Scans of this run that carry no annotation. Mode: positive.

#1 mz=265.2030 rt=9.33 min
236.1407 <1.00>, 251.1672 <0.48>, 250.1567 <0.45>, 237.1465 <0.34>, 236.1510 <0.32>, 108.0936 <0.27>, 94.0771 <0.23>, 251.1486 <0.22>, 237.0690 <0.19>, 195.1015 <0.19>, 250.0757 <0.19>, 108.0535 <0.18>, 249.1423 <0.18>, 235.0575 <0.17>

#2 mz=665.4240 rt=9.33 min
459.7905 <1.00>, 301.1682 <0.65>, 133.0910 <0.64>, 543.9761 <0.62>, 460.3144 <0.61>, 396.1756 <0.58>, 331.1552 <0.56>, 278.2316 <0.55>, 367.8070 <0.52>, 494.3088 <0.48>, 368.4470 <0.45>, 649.6100 <0.44>, 619.3094 <0.42>, 648.3567 <0.41>

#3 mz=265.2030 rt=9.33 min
236.1363 <1.00>, 135.0997 <0.74>, 208.1134 <0.50>, 107.0867 <0.49>, 193.1438 <0.47>, 91.0619 <0.44>, 184.1204 <0.44>, 180.0804 <0.43>, 236.1573 <0.40>, 250.1486 <0.39>, 250.1710 <0.39>, 150.0677 <0.34>, 235.0706 <0.33>, 169.1483 <0.32>

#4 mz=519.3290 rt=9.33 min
351.1360 <1.00>, 276.1771 <0.72>, 131.0918 <0.53>, 364.1752 <0.44>, 319.1653 <0.41>, 459.3189 <0.40>, 351.1088 <0.34>, 433.3382 <0.32>, 351.2251 <0.31>, 355.1208 <0.30>, 431.2897 <0.28>, 479.3044 <0.26>, 351.2066 <0.25>, 279.1220 <0.24>

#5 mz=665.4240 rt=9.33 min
267.0894 <1.00>, 532.3333 <0.85>, 376.1076 <0.83>, 340.1555 <0.68>, 577.3847 <0.63>, 590.3689 <0.62>, 383.9465 <0.57>, 253.1249 <0.53>, 339.2854 <0.53>, 384.2810 <0.48>, 501.2915 <0.47>, 582.3602 <0.47>, 284.0068 <0.45>, 305.1168 <0.45>

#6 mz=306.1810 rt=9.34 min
290.1116 <1.00>, 275.0935 <0.49>, 235.1278 <0.24>, 265.1458 <0.17>, 290.1258 <0.14>, 148.1256 <0.12>, 267.1223 <0.12>, 173.1084 <0.12>, 262.0924 <0.11>, 262.1506 <0.10>, 291.1883 <0.10>, 160.1155 <0.09>, 192.1852 <0.09>, 263.1538 <0.08>

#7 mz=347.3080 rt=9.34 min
265.2660 <1.00>, 260.0714 <0.19>, 245.1217 <0.15>, 266.2599 <0.12>, 207.2021 <0.09>, 136.1163 <0.09>, 105.0737 <0.08>, 135.0897 <0.08>, 330.2984 <0.08>, 87.0385 <0.07>, 147.1143 <0.07>, 167.0122 <0.07>, 307.1607 <0.07>, 180.0256 <0.07>

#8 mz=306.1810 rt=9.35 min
290.1119 <1.00>, 275.0892 <0.25>, 214.1384 <0.20>, 291.1883 <0.12>, 292.2023 <0.08>, 264.1759 <0.07>, 277.1854 <0.07>, 158.1076 <0.07>, 261.0675 <0.06>, 119.0888 <0.06>, 161.1378 <0.06>, 211.0692 <0.06>, 243.1776 <0.06>, 265.2331 <0.06>

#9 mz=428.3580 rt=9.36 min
85.0413 <1.00>, 410.3731 <0.98>, 122.0012 <0.75>, 399.3040 <0.73>, 381.3556 <0.61>, 202.1423 <0.61>, 247.1498 <0.56>, 125.0625 <0.55>, 196.1148 <0.47>, 218.1589 <0.45>, 278.2122 <0.45>, 411.2400 <0.45>, 231.0973 <0.44>, 393.2888 <0.44>

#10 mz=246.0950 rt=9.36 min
232.1233 <1.00>, 124.0942 <0.56>, 205.1038 <0.51>, 202.0857 <0.49>, 124.0872 <0.48>, 218.1130 <0.45>, 189.0746 <0.38>, 162.0626 <0.37>, 219.1102 <0.33>, 219.1191 <0.31>, 165.0735 <0.29>, 217.1004 <0.27>, 231.1076 <0.25>, 187.1046 <0.24>

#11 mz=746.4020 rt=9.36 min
316.1107 <1.00>, 719.6262 <0.52>, 705.3165 <0.40>, 335.2365 <0.32>, 706.3381 <0.31>, 301.0844 <0.28>, 131.0648 <0.24>, 650.4028 <0.24>, 664.3923 <0.24>, 271.3262 <0.22>, 675.7691 <0.22>, 472.7771 <0.20>, 666.7827 <0.20>, 263.0693 <0.17>

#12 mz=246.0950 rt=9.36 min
231.1118 <1.00>, 217.0986 <0.78>, 219.1211 <0.76>, 205.1024 <0.66>, 191.0908 <0.56>, 124.0825 <0.36>, 232.1213 <0.36>, 231.0972 <0.31>, 124.0936 <0.29>, 203.0881 <0.28>, 145.0680 <0.25>, 129.0512 <0.24>, 191.0828 <0.24>, 205.1158 <0.19>

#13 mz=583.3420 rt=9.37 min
507.3243 <1.00>, 542.3827 <0.68>, 501.2521 <0.66>, 257.1416 <0.63>, 121.1094 <0.58>, 322.2545 <0.52>, 541.4838 <0.51>, 547.3646 <0.51>, 181.0728 <0.48>, 231.0328 <0.48>, 226.9624 <0.46>, 239.1173 <0.45>, 574.3267 <0.43>, 362.1949 <0.40>

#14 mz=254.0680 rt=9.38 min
143.0849 <1.00>, 143.0929 <0.57>, 238.0758 <0.53>, 165.0735 <0.53>, 171.0770 <0.47>, 184.1115 <0.47>, 172.1189 <0.40>, 165.0654 <0.39>, 239.1463 <0.34>, 81.0695 <0.31>, 198.0660 <0.30>, 128.0614 <0.27>, 197.1318 <0.27>, 220.1035 <0.27>

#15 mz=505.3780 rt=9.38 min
391.3371 <1.00>, 451.3690 <0.89>, 452.3771 <0.65>, 465.3084 <0.42>, 105.0294 <0.25>, 150.1291 <0.24>, 268.1914 <0.23>, 424.1393 <0.22>, 469.3806 <0.22>, 213.1055 <0.21>, 299.2805 <0.20>, 327.0957 <0.20>, 155.0713 <0.18>, 392.3423 <0.18>

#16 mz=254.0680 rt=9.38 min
143.0890 <1.00>, 170.0983 <0.62>, 95.0864 <0.52>, 121.1098 <0.46>, 91.0599 <0.41>, 107.0917 <0.34>, 171.0883 <0.33>, 152.0684 <0.31>, 173.0506 <0.29>, 233.0699 <0.28>, 209.1331 <0.25>, 109.0695 <0.23>, 238.0684 <0.23>, 187.0523 <0.21>

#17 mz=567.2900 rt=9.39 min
461.3351 <1.00>, 285.1361 <0.61>, 135.0826 <0.58>, 301.0872 <0.55>, 182.1270 <0.53>, 379.2079 <0.50>, 397.0659 <0.49>, 362.2799 <0.46>, 521.9979 <0.37>, 301.2284 <0.36>, 166.1277 <0.33>, 202.1301 <0.33>, 335.1969 <0.31>, 421.0930 <0.30>

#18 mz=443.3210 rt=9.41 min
425.3421 <1.00>, 121.1098 <0.23>, 161.1368 <0.17>, 181.1603 <0.16>, 219.1790 <0.16>, 266.2976 <0.15>, 133.1019 <0.14>, 187.1546 <0.14>, 205.1633 <0.13>, 227.1826 <0.12>, 201.1652 <0.11>, 370.3480 <0.10>, 425.2931 <0.10>, 144.0963 <0.09>

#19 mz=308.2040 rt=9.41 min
291.1111 <1.00>, 79.0582 <0.44>, 155.0871 <0.35>, 263.0811 <0.33>, 279.1942 <0.33>, 308.2032 <0.32>, 263.0972 <0.28>, 186.1266 <0.25>, 292.1143 <0.23>, 144.9587 <0.22>, 245.0935 <0.22>, 262.0713 <0.21>, 234.8516 <0.20>, 119.0907 <0.20>

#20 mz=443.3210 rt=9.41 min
425.3427 <1.00>, 426.3445 <0.48>, 219.1810 <0.33>, 121.1023 <0.12>, 187.1519 <0.11>, 207.1716 <0.10>, 426.2595 <0.10>, 191.1436 <0.08>, 113.0964 <0.08>, 208.9903 <0.07>, 133.1040 <0.07>, 189.0200 <0.07>, 219.1686 <0.07>, 317.1247 <0.07>

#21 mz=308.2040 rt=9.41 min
291.1215 <1.00>, 276.0829 <0.98>, 105.0741 <0.95>, 276.1155 <0.95>, 97.0683 <0.89>, 247.1255 <0.86>, 131.0890 <0.82>, 161.1361 <0.77>, 222.1338 <0.76>, 292.1343 <0.74>, 277.1000 <0.70>, 291.1085 <0.68>, 149.1352 <0.68>, 184.8856 <0.67>

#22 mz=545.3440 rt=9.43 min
469.3339 <1.00>, 499.1012 <0.79>, 202.1300 <0.68>, 528.2767 <0.62>, 193.1106 <0.60>, 174.0300 <0.54>, 459.2167 <0.52>, 486.2786 <0.49>, 442.1368 <0.48>, 184.0755 <0.46>, 356.1567 <0.43>, 485.3371 <0.38>, 342.2250 <0.37>, 505.1953 <0.37>

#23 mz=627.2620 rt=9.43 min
123.1162 <1.00>, 585.3357 <0.98>, 123.0871 <0.85>, 321.2513 <0.85>, 610.1252 <0.81>, 265.0785 <0.79>, 209.1340 <0.75>, 556.3959 <0.71>, 344.2301 <0.69>, 543.0128 <0.69>, 454.2215 <0.67>, 530.7029 <0.67>, 591.3695 <0.67>, 147.0852 <0.65>

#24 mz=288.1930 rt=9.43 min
214.1870 <1.00>, 164.9297 <0.68>, 124.1290 <0.66>, 93.0758 <0.59>, 91.0591 <0.54>, 121.0949 <0.42>, 206.1101 <0.41>, 135.1181 <0.38>, 133.1041 <0.34>, 148.1137 <0.34>, 122.0743 <0.31>, 228.0789 <0.31>, 175.1545 <0.29>, 213.1601 <0.28>

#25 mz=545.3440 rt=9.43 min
171.1076 <1.00>, 229.1769 <0.96>, 390.2800 <0.96>, 360.7770 <0.89>, 126.0912 <0.80>, 129.0976 <0.78>, 200.1178 <0.71>, 517.8519 <0.69>, 344.1850 <0.67>, 113.0598 <0.62>, 230.0758 <0.60>, 250.2119 <0.58>, 385.2818 <0.56>, 436.1659 <0.56>

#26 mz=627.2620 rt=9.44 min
339.2445 <1.00>, 618.3714 <0.80>, 600.9287 <0.63>, 97.0806 <0.55>, 121.1046 <0.54>, 234.1598 <0.54>, 420.2852 <0.54>, 457.3019 <0.48>, 591.4664 <0.48>, 526.3417 <0.46>, 360.1804 <0.45>, 393.2017 <0.43>, 527.2616 <0.43>, 531.2728 <0.43>

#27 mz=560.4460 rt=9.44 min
372.2912 <1.00>, 452.2352 <0.93>, 403.2608 <0.80>, 524.3959 <0.67>, 289.2094 <0.66>, 542.4720 <0.64>, 133.1075 <0.61>, 434.4048 <0.54>, 149.0213 <0.51>, 183.9925 <0.51>, 155.1048 <0.50>, 521.3301 <0.50>, 299.0966 <0.49>, 521.3101 <0.49>

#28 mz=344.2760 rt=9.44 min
268.3145 <1.00>, 268.2988 <0.95>, 326.1082 <0.47>, 339.4000 <0.40>, 148.0802 <0.36>, 131.0868 <0.33>, 223.1555 <0.33>, 303.0834 <0.33>, 189.0438 <0.31>, 161.1072 <0.30>, 150.0351 <0.28>, 303.1662 <0.28>, 71.0870 <0.27>, 303.2384 <0.24>

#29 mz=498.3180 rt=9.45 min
290.2329 <1.00>, 160.0031 <0.98>, 138.0963 <0.91>, 371.1414 <0.88>, 453.3217 <0.77>, 261.1449 <0.72>, 411.2441 <0.67>, 358.1670 <0.66>, 334.2086 <0.64>, 402.1963 <0.59>, 462.2938 <0.59>, 481.2534 <0.59>, 214.2196 <0.53>, 286.0261 <0.53>

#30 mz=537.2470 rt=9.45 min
519.3096 <1.00>, 374.3802 <0.50>, 312.3017 <0.37>, 497.3275 <0.37>, 497.3562 <0.32>, 434.3519 <0.23>, 497.3075 <0.22>, 456.2543 <0.22>, 462.5143 <0.20>, 228.0229 <0.20>, 493.2442 <0.18>, 225.1290 <0.18>, 324.1583 <0.18>, 208.0768 <0.17>

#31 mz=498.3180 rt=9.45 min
105.0696 <1.00>, 244.1760 <0.83>, 91.0539 <0.81>, 289.2063 <0.81>, 458.2540 <0.73>, 481.3398 <0.73>, 101.0852 <0.71>, 267.0233 <0.65>, 350.1577 <0.65>, 290.0893 <0.63>, 372.2604 <0.63>, 241.1126 <0.62>, 401.2227 <0.60>, 365.2854 <0.58>

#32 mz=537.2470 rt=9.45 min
225.1266 <1.00>, 217.1192 <0.83>, 189.0768 <0.72>, 299.0866 <0.57>, 439.3120 <0.55>, 296.2932 <0.53>, 408.1804 <0.53>, 212.1062 <0.51>, 497.3328 <0.49>, 257.1481 <0.45>, 302.0412 <0.45>, 411.0818 <0.45>, 534.4256 <0.45>, 357.0913 <0.43>

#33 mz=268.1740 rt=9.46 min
98.9848 <1.00>, 250.1646 <0.67>, 225.1547 <0.58>, 196.1166 <0.55>, 239.0859 <0.45>, 211.1340 <0.45>, 183.1074 <0.42>, 196.1092 <0.40>, 140.9292 <0.40>, 187.0525 <0.37>, 149.1388 <0.35>, 212.0728 <0.34>, 105.0328 <0.33>, 182.0898 <0.32>

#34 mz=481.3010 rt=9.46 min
421.3224 <1.00>, 481.2994 <0.92>, 421.3029 <0.73>, 422.3096 <0.49>, 229.1564 <0.41>, 281.1986 <0.40>, 378.2896 <0.38>, 403.3029 <0.37>, 357.1382 <0.35>, 422.3275 <0.34>, 179.1406 <0.31>, 351.2222 <0.27>, 436.2048 <0.27>, 315.1623 <0.27>

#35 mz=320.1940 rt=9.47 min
238.1428 <1.00>, 153.0788 <0.76>, 168.0292 <0.68>, 121.1049 <0.61>, 164.8670 <0.56>, 163.1154 <0.54>, 126.0615 <0.51>, 286.2088 <0.49>, 189.1345 <0.47>, 302.1552 <0.47>, 303.1194 <0.47>, 305.1427 <0.47>, 129.0651 <0.44>, 123.0824 <0.42>

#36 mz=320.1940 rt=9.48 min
303.2440 <1.00>, 151.0800 <0.78>, 99.0453 <0.64>, 125.1022 <0.62>, 172.1274 <0.56>, 95.0889 <0.50>, 160.9211 <0.49>, 256.2040 <0.44>, 240.0864 <0.43>, 229.1105 <0.42>, 204.0957 <0.39>, 201.0483 <0.37>, 97.0664 <0.36>, 171.0791 <0.36>

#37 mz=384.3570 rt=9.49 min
298.3475 <1.00>, 215.1937 <0.30>, 343.1703 <0.26>, 229.1965 <0.24>, 241.2727 <0.24>, 263.1981 <0.24>, 324.3477 <0.24>, 239.1043 <0.23>, 325.2991 <0.22>, 199.1244 <0.22>, 304.1659 <0.21>, 191.1141 <0.20>, 137.0612 <0.17>, 328.1376 <0.17>

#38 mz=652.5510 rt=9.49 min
357.1497 <1.00>, 617.3915 <0.84>, 233.1560 <0.78>, 465.2090 <0.71>, 294.1635 <0.63>, 319.2276 <0.53>, 422.1697 <0.53>, 636.3796 <0.53>, 639.1168 <0.53>, 339.3049 <0.51>, 313.2744 <0.49>, 417.4563 <0.49>, 547.3361 <0.49>, 550.3500 <0.49>

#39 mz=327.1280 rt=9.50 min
230.7896 <1.00>, 271.2383 <0.94>, 84.0416 <0.92>, 232.1749 <0.92>, 105.0699 <0.90>, 214.1184 <0.85>, 199.0099 <0.83>, 153.0752 <0.81>, 219.1104 <0.69>, 204.9850 <0.67>, 227.1349 <0.60>, 310.2127 <0.60>, 110.1086 <0.58>, 183.0788 <0.58>

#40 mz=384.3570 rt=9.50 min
298.3623 <1.00>, 343.2187 <0.78>, 298.3409 <0.67>, 298.3506 <0.62>, 185.0493 <0.62>, 245.1279 <0.51>, 206.1672 <0.44>, 191.1026 <0.43>, 199.1257 <0.42>, 340.2489 <0.40>, 177.0922 <0.40>, 108.0480 <0.35>, 162.0582 <0.32>, 343.2361 <0.30>

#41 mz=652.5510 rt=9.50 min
482.4377 <1.00>, 581.3885 <0.75>, 515.2695 <0.68>, 519.0307 <0.65>, 461.1315 <0.57>, 395.2216 <0.51>, 454.2926 <0.49>, 345.1597 <0.47>, 456.4005 <0.46>, 255.0204 <0.40>, 283.1187 <0.40>, 345.2089 <0.38>, 407.2285 <0.38>, 568.3356 <0.38>

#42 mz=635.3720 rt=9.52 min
576.9606 <1.00>, 635.3729 <0.88>, 504.0440 <0.62>, 313.2869 <0.56>, 594.2198 <0.52>, 295.1667 <0.49>, 184.0758 <0.47>, 385.2198 <0.45>, 483.3288 <0.39>, 486.2006 <0.35>, 550.3550 <0.35>, 225.1486 <0.34>, 245.2016 <0.32>, 497.2670 <0.32>

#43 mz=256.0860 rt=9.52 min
241.0893 <1.00>, 227.0734 <0.74>, 214.1202 <0.34>, 242.0989 <0.34>, 186.0682 <0.30>, 229.0883 <0.30>, 170.9957 <0.29>, 168.0852 <0.28>, 228.0889 <0.26>, 172.1149 <0.25>, 196.1146 <0.25>, 256.0862 <0.25>, 211.0498 <0.24>, 185.1220 <0.24>

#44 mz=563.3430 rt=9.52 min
481.3138 <1.00>, 111.0274 <0.77>, 496.3539 <0.66>, 289.1954 <0.65>, 481.0894 <0.47>, 299.2115 <0.45>, 522.3319 <0.45>, 523.3135 <0.42>, 155.0807 <0.41>, 293.1584 <0.41>, 486.2044 <0.39>, 215.0591 <0.38>, 357.2449 <0.38>, 443.2311 <0.38>

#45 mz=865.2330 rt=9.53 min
865.2349 <1.00>, 265.1180 <0.06>, 693.5504 <0.03>, 824.0291 <0.03>, 861.9588 <0.03>, 494.6846 <0.02>, 826.8764 <0.02>, 289.1349 <0.02>, 389.1533 <0.02>, 807.4352 <0.02>, 854.1238 <0.02>, 308.2083 <0.02>, 460.3627 <0.02>, 471.1696 <0.02>

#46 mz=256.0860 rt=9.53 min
241.0931 <1.00>, 227.0762 <0.71>, 172.1134 <0.53>, 184.1090 <0.45>, 198.1249 <0.38>, 131.0918 <0.36>, 144.0901 <0.36>, 185.1154 <0.31>, 228.0894 <0.31>, 200.0981 <0.28>, 211.0502 <0.26>, 170.1089 <0.25>, 199.1322 <0.23>, 109.0000 <0.21>

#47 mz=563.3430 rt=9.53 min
563.3441 <1.00>, 522.3258 <0.81>, 481.2980 <0.48>, 428.2131 <0.38>, 197.1313 <0.29>, 351.2278 <0.28>, 385.3486 <0.27>, 439.8011 <0.27>, 255.0813 <0.25>, 380.3013 <0.25>, 413.2110 <0.24>, 515.2712 <0.23>, 465.3561 <0.22>, 459.2463 <0.22>

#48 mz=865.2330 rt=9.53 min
865.2325 <1.00>, 820.3749 <0.10>, 175.1394 <0.08>, 775.4681 <0.08>, 229.0565 <0.07>, 355.0818 <0.06>, 478.7502 <0.06>, 847.5516 <0.06>, 191.1106 <0.05>, 453.1147 <0.05>, 830.4221 <0.05>, 322.1418 <0.05>, 435.0897 <0.05>, 301.1340 <0.05>

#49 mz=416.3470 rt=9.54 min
311.2968 <1.00>, 132.1010 <0.82>, 312.3101 <0.16>, 312.2936 <0.10>, 88.0774 <0.08>, 283.2998 <0.07>, 251.2611 <0.06>, 382.2041 <0.06>, 271.0753 <0.05>, 327.1407 <0.04>, 416.3446 <0.04>

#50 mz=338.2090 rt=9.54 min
129.0809 <1.00>, 298.2212 <0.94>, 298.2053 <0.91>, 297.2186 <0.64>, 236.1255 <0.50>, 297.2371 <0.48>, 163.1187 <0.44>, 146.0695 <0.43>, 230.1992 <0.40>, 138.0606 <0.39>, 221.1456 <0.39>, 150.0665 <0.36>, 298.2367 <0.35>, 220.9003 <0.33>

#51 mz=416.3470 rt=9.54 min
132.1008 <1.00>, 311.2969 <0.70>, 312.2971 <0.15>, 375.2090 <0.08>, 150.1343 <0.08>, 382.2121 <0.06>, 83.0929 <0.06>, 334.8527 <0.06>, 381.1779 <0.05>, 327.1729 <0.05>, 288.1327 <0.04>, 334.1451 <0.04>

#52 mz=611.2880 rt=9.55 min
312.1007 <1.00>, 570.3189 <0.79>, 496.3482 <0.66>, 555.2553 <0.63>, 405.1685 <0.62>, 393.2151 <0.61>, 399.0926 <0.56>, 123.0435 <0.55>, 203.1449 <0.54>, 183.0686 <0.52>, 277.2068 <0.51>, 326.4003 <0.51>, 527.2816 <0.49>, 341.1616 <0.42>

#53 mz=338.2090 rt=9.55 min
298.2074 <1.00>, 278.1889 <0.69>, 298.2230 <0.31>, 280.2640 <0.30>, 141.0715 <0.29>, 278.1754 <0.28>, 306.0876 <0.22>, 85.1095 <0.19>, 243.0860 <0.19>, 162.9947 <0.18>, 175.0855 <0.18>, 122.0370 <0.17>, 123.1131 <0.17>, 194.0859 <0.17>

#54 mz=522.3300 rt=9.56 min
132.9999 <1.00>, 522.3334 <0.95>, 184.0813 <0.94>, 184.0721 <0.92>, 504.3345 <0.92>, 265.2382 <0.73>, 504.3560 <0.61>, 481.3128 <0.57>, 104.1068 <0.53>, 459.2943 <0.51>, 500.7935 <0.49>, 186.1172 <0.47>, 400.9892 <0.46>, 100.1185 <0.38>

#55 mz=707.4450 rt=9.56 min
707.4512 <1.00>, 396.2745 <0.10>, 493.3989 <0.05>, 528.6628 <0.04>, 450.7625 <0.03>, 583.2233 <0.03>, 335.1233 <0.03>, 523.2175 <0.03>, 451.2196 <0.03>, 659.2164 <0.03>, 666.7083 <0.03>, 138.0920 <0.03>, 419.2177 <0.03>, 452.1943 <0.03>

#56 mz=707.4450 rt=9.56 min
616.7622 <1.00>, 438.2581 <0.73>, 185.1020 <0.64>, 480.8179 <0.61>, 603.3872 <0.58>, 93.0765 <0.56>, 325.1723 <0.56>, 382.0618 <0.53>, 392.2253 <0.53>, 689.3708 <0.49>, 314.1009 <0.47>, 413.2983 <0.47>, 636.3005 <0.47>, 254.1022 <0.42>

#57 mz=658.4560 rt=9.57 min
101.0586 <1.00>, 217.1458 <0.22>, 658.4647 <0.21>, 333.2325 <0.19>, 133.0874 <0.18>, 472.2958 <0.18>, 573.0602 <0.18>, 159.1017 <0.16>, 361.2587 <0.15>, 205.1473 <0.14>, 642.4601 <0.12>, 102.0654 <0.11>, 275.1834 <0.10>, 631.3644 <0.09>

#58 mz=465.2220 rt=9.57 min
294.3187 <1.00>, 210.0851 <0.18>, 259.0071 <0.17>, 425.0985 <0.14>, 201.1356 <0.14>, 299.2475 <0.12>, 383.1498 <0.11>, 211.0911 <0.11>, 181.1163 <0.10>, 315.1363 <0.10>, 363.1282 <0.10>, 447.3635 <0.10>, 149.1045 <0.09>, 391.1385 <0.09>

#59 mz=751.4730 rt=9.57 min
751.4805 <1.00>, 693.2996 <0.05>, 286.1340 <0.05>, 235.1471 <0.04>, 427.2866 <0.04>, 202.1354 <0.04>, 309.1806 <0.04>, 355.2946 <0.04>, 682.3274 <0.04>, 289.0924 <0.03>, 622.2888 <0.03>, 639.7194 <0.03>, 685.6163 <0.03>, 735.1158 <0.03>

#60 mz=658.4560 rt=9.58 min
101.0611 <1.00>, 217.1493 <0.17>, 117.0926 <0.12>, 327.2995 <0.10>, 643.4853 <0.10>, 145.1114 <0.10>, 217.1386 <0.10>, 159.1059 <0.09>, 459.2349 <0.08>, 459.3692 <0.08>, 281.2107 <0.08>, 643.3229 <0.07>, 269.1420 <0.07>, 376.2807 <0.07>

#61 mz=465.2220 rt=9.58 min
294.3197 <1.00>, 210.0864 <0.34>, 153.1003 <0.33>, 357.1481 <0.33>, 383.1578 <0.25>, 175.1227 <0.22>, 447.2711 <0.21>, 247.1726 <0.20>, 295.1650 <0.19>, 343.3323 <0.18>, 212.2387 <0.18>, 425.3862 <0.18>, 425.2220 <0.17>, 425.2605 <0.17>

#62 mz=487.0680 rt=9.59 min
365.1496 <1.00>, 429.2614 <0.47>, 351.1849 <0.34>, 317.2398 <0.32>, 352.1810 <0.29>, 391.3475 <0.28>, 447.2589 <0.28>, 453.7406 <0.28>, 469.2377 <0.28>, 427.3938 <0.27>, 317.1780 <0.26>, 430.2567 <0.26>, 157.1438 <0.25>, 228.1019 <0.24>

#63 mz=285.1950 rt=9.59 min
201.1185 <1.00>, 201.1051 <0.93>, 228.1468 <0.93>, 213.1546 <0.76>, 160.0827 <0.67>, 161.1096 <0.67>, 227.1587 <0.62>, 215.1256 <0.59>, 228.0840 <0.56>, 137.1372 <0.53>, 81.0681 <0.49>, 150.1201 <0.49>, 133.0635 <0.44>, 201.1296 <0.44>

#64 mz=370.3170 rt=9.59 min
329.2196 <1.00>, 274.1117 <0.96>, 223.2301 <0.93>, 311.1427 <0.93>, 329.2085 <0.86>, 313.2795 <0.84>, 293.0732 <0.75>, 329.2637 <0.75>, 195.1595 <0.69>, 204.1489 <0.69>, 217.0402 <0.69>, 284.2368 <0.69>, 125.0188 <0.66>, 95.0857 <0.63>

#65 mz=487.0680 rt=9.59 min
365.1513 <1.00>, 447.2716 <0.39>, 365.1380 <0.31>, 330.1925 <0.29>, 188.1237 <0.28>, 184.0883 <0.25>, 416.2495 <0.25>, 427.3591 <0.25>, 446.2584 <0.25>, 190.9296 <0.22>, 394.8646 <0.20>, 419.2268 <0.20>, 429.2767 <0.20>, 389.1836 <0.19>

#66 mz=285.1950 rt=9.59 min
186.1357 <1.00>, 156.1008 <0.66>, 135.1190 <0.65>, 268.2020 <0.58>, 109.1049 <0.55>, 223.1449 <0.53>, 214.1553 <0.47>, 201.1325 <0.46>, 170.1105 <0.45>, 201.1157 <0.42>, 213.1275 <0.42>, 173.1387 <0.41>, 215.1237 <0.40>, 165.1932 <0.38>

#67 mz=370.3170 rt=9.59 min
206.0778 <1.00>, 283.2168 <0.82>, 93.0758 <0.76>, 266.9754 <0.71>, 159.1203 <0.69>, 241.1677 <0.64>, 271.8232 <0.62>, 170.1107 <0.60>, 328.2010 <0.56>, 217.1336 <0.49>, 105.0695 <0.47>, 125.0267 <0.45>, 150.0432 <0.45>, 84.0847 <0.44>

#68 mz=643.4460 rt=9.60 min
133.0861 <1.00>, 89.0613 <0.28>, 177.1098 <0.19>, 89.0565 <0.17>, 267.1848 <0.10>, 485.5254 <0.10>, 83.0872 <0.10>, 90.0700 <0.09>, 643.4416 <0.09>, 85.1097 <0.08>, 603.0214 <0.08>, 93.0750 <0.08>, 261.1599 <0.07>, 177.1236 <0.07>

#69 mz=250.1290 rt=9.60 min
207.1073 <1.00>, 208.1132 <0.28>, 221.1203 <0.26>, 193.1045 <0.14>, 220.1123 <0.13>, 235.1315 <0.11>, 223.1594 <0.10>, 221.1425 <0.08>, 235.1466 <0.07>, 209.1159 <0.06>, 234.1295 <0.06>, 191.0858 <0.06>, 222.1187 <0.06>, 194.1024 <0.05>

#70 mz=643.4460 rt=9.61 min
89.0604 <1.00>, 133.0886 <0.32>, 596.3246 <0.16>, 505.8520 <0.16>, 557.1971 <0.13>, 424.9838 <0.12>, 87.0431 <0.12>, 141.1612 <0.10>, 602.2778 <0.10>, 539.9829 <0.09>, 175.1008 <0.09>, 421.2058 <0.09>, 604.3829 <0.09>, 212.1746 <0.08>

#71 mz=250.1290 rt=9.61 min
207.1043 <1.00>, 207.1132 <0.43>, 221.1198 <0.33>, 208.1068 <0.23>, 208.1197 <0.22>, 235.1336 <0.21>, 234.1268 <0.21>, 221.1284 <0.14>, 222.1258 <0.11>, 95.0904 <0.09>, 222.1355 <0.08>, 220.1073 <0.08>, 168.0941 <0.07>, 206.1015 <0.07>

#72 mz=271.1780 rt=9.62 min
109.0996 <1.00>, 95.0895 <0.89>, 153.0261 <0.61>, 256.1231 <0.60>, 67.0564 <0.59>, 202.1190 <0.57>, 81.0732 <0.56>, 129.0742 <0.56>, 91.0576 <0.52>, 186.1297 <0.50>, 255.1117 <0.50>, 161.1054 <0.49>, 199.1328 <0.49>, 185.1168 <0.47>

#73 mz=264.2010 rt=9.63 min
235.1409 <1.00>, 222.1296 <0.77>, 235.1280 <0.52>, 248.1448 <0.37>, 121.1027 <0.26>, 236.1429 <0.22>, 234.1261 <0.21>, 221.1266 <0.21>, 249.1466 <0.19>, 182.1547 <0.19>, 194.1050 <0.17>, 220.1152 <0.16>, 107.0826 <0.15>, 221.1187 <0.14>

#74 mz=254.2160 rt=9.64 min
172.1773 <1.00>, 172.1660 <0.48>, 102.0928 <0.45>, 198.0874 <0.42>, 238.1604 <0.30>, 171.1051 <0.29>, 148.0618 <0.27>, 185.1202 <0.26>, 237.1388 <0.25>, 145.0145 <0.22>, 213.0876 <0.21>, 91.0512 <0.21>, 155.0869 <0.20>, 157.0620 <0.20>

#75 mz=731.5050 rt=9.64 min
133.0873 <1.00>, 177.1204 <0.42>, 89.0608 <0.41>, 177.1094 <0.26>, 85.1045 <0.16>, 141.1583 <0.15>, 134.0999 <0.14>, 685.3892 <0.12>, 161.1236 <0.12>, 175.0977 <0.10>, 131.0703 <0.08>, 689.1865 <0.08>, 219.1181 <0.08>, 134.0871 <0.07>

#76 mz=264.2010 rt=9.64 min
235.1341 <1.00>, 222.1284 <0.71>, 249.1522 <0.71>, 235.1436 <0.37>, 221.1176 <0.35>, 248.1528 <0.26>, 107.0841 <0.20>, 248.1444 <0.18>, 208.1198 <0.18>, 223.1413 <0.18>, 249.0660 <0.15>, 179.0898 <0.15>, 180.1341 <0.15>, 182.1537 <0.14>

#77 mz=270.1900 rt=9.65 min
185.1216 <1.00>, 252.1733 <0.42>, 229.2345 <0.14>, 254.1015 <0.12>, 255.1107 <0.11>, 199.1295 <0.11>, 120.0853 <0.11>, 109.1004 <0.10>, 184.1141 <0.10>, 199.1397 <0.10>, 256.1393 <0.09>, 145.0190 <0.09>, 186.1304 <0.08>, 223.1350 <0.08>

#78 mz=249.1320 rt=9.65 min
207.1139 <1.00>, 234.1340 <0.56>, 192.0942 <0.52>, 235.1390 <0.39>, 206.1124 <0.36>, 220.1261 <0.29>, 207.0984 <0.28>, 219.1165 <0.25>, 220.1095 <0.25>, 205.1121 <0.24>, 208.1153 <0.22>, 191.0897 <0.22>, 205.1000 <0.20>, 193.0983 <0.20>

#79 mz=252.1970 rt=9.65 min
155.0856 <1.00>, 197.1395 <0.39>, 167.1365 <0.29>, 182.1125 <0.27>, 117.0759 <0.22>, 210.1326 <0.18>, 196.0946 <0.18>, 67.0570 <0.17>, 181.0987 <0.15>, 152.1113 <0.13>, 211.1456 <0.12>, 208.1117 <0.12>, 128.0635 <0.12>, 193.1100 <0.11>

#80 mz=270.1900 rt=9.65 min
185.1174 <1.00>, 185.1264 <0.54>, 252.1726 <0.19>, 186.1252 <0.18>, 255.1046 <0.17>, 199.1348 <0.16>, 229.2389 <0.16>, 252.1834 <0.15>, 198.1282 <0.15>, 255.2036 <0.14>, 148.0442 <0.14>, 145.0724 <0.13>, 186.0925 <0.12>, 212.1439 <0.10>

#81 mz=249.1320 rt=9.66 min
207.1048 <1.00>, 206.1096 <0.52>, 207.1181 <0.44>, 193.1049 <0.40>, 235.1329 <0.39>, 192.0938 <0.39>, 205.0981 <0.31>, 220.1252 <0.30>, 221.1284 <0.29>, 235.1423 <0.25>, 220.1164 <0.25>, 178.0760 <0.25>, 191.0826 <0.24>, 193.0988 <0.21>

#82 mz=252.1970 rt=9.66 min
155.0887 <1.00>, 222.1258 <0.39>, 197.1297 <0.32>, 69.0768 <0.27>, 207.1202 <0.26>, 210.1241 <0.25>, 238.1550 <0.21>, 197.1414 <0.20>, 125.0986 <0.19>, 159.0490 <0.17>, 171.1068 <0.16>, 180.1306 <0.16>, 208.1154 <0.16>, 105.0700 <0.16>

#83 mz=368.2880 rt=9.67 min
250.2165 <1.00>, 222.2242 <0.53>, 152.1416 <0.33>, 138.1324 <0.30>, 223.2315 <0.25>, 100.1241 <0.21>, 232.2061 <0.16>, 95.0880 <0.15>, 180.1769 <0.13>, 123.1141 <0.13>, 227.1056 <0.12>, 251.2218 <0.12>, 310.3448 <0.11>, 345.0566 <0.11>

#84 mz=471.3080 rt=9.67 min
133.0904 <1.00>, 133.0845 <0.93>, 390.2038 <0.90>, 89.0615 <0.66>, 102.0666 <0.62>, 278.1797 <0.53>, 102.0611 <0.43>, 349.1637 <0.35>, 121.0667 <0.32>, 390.2852 <0.29>, 351.1987 <0.27>, 440.7564 <0.27>, 207.1573 <0.26>, 219.1455 <0.26>

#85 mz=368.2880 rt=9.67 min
222.2254 <1.00>, 250.2182 <0.54>, 222.2355 <0.44>, 324.3292 <0.38>, 138.1306 <0.31>, 152.1472 <0.24>, 310.3458 <0.22>, 149.1331 <0.20>, 229.2102 <0.16>, 162.0935 <0.15>, 180.1736 <0.14>, 101.1179 <0.14>, 351.2131 <0.14>, 148.1073 <0.13>

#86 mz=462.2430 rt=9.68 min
133.0856 <1.00>, 89.0598 <0.99>, 124.0806 <0.68>, 177.1129 <0.60>, 217.0572 <0.56>, 137.1357 <0.49>, 387.1407 <0.45>, 191.1477 <0.42>, 309.1973 <0.40>, 320.1685 <0.38>, 187.0815 <0.34>, 444.3357 <0.33>, 273.1757 <0.32>, 420.3048 <0.30>

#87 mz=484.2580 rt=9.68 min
462.2775 <1.00>, 155.1038 <0.72>, 89.0572 <0.69>, 177.1147 <0.58>, 462.2538 <0.52>, 441.3090 <0.46>, 440.2533 <0.46>, 427.2104 <0.45>, 133.0866 <0.43>, 454.2780 <0.41>, 358.2328 <0.40>, 388.1802 <0.34>, 263.1242 <0.31>, 80.0586 <0.30>

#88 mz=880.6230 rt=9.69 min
880.6234 <1.00>, 133.0912 <0.13>, 863.6133 <0.11>, 863.5879 <0.06>, 89.0612 <0.06>, 864.6127 <0.05>, 175.0973 <0.04>, 177.1096 <0.03>, 750.4020 <0.03>, 863.3060 <0.03>, 221.1421 <0.03>, 723.4227 <0.03>, 133.0819 <0.03>, 117.0976 <0.03>

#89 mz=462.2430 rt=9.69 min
80.0604 <1.00>, 89.0573 <0.76>, 261.0516 <0.51>, 124.0860 <0.50>, 221.1329 <0.49>, 366.1793 <0.48>, 320.1955 <0.47>, 89.0621 <0.45>, 421.2338 <0.44>, 133.0823 <0.43>, 184.0746 <0.42>, 362.2522 <0.42>, 113.0693 <0.39>, 445.2908 <0.39>

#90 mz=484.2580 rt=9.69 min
133.0830 <1.00>, 102.0729 <0.76>, 443.2797 <0.69>, 133.0921 <0.55>, 440.2419 <0.52>, 427.2142 <0.46>, 89.0590 <0.45>, 462.2555 <0.45>, 386.1976 <0.43>, 403.1756 <0.38>, 466.3940 <0.38>, 484.2613 <0.37>, 305.2215 <0.33>, 313.0836 <0.33>

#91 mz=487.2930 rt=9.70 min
365.1425 <1.00>, 383.1576 <0.25>, 287.1409 <0.25>, 177.1227 <0.17>, 345.1735 <0.15>, 301.1399 <0.13>, 145.1130 <0.11>, 409.3473 <0.11>, 177.1141 <0.10>, 58.0758 <0.10>, 89.0601 <0.10>, 320.2023 <0.10>, 366.1507 <0.10>, 386.7990 <0.10>

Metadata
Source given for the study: cover crops
Study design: Root exudates of about 19 cover crop species were profiled by untapped LC-MS/MS in data-dependent acquisition mode. Each species has about three replicates, alongside pooled QC and blank samples. The design supports comparing exudate profiles between species.
Preparation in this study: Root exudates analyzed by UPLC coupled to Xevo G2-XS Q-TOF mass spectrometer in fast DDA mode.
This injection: material: root exudate
Study: CoverCrop RootExudates LCMS/MS DDA
Accession: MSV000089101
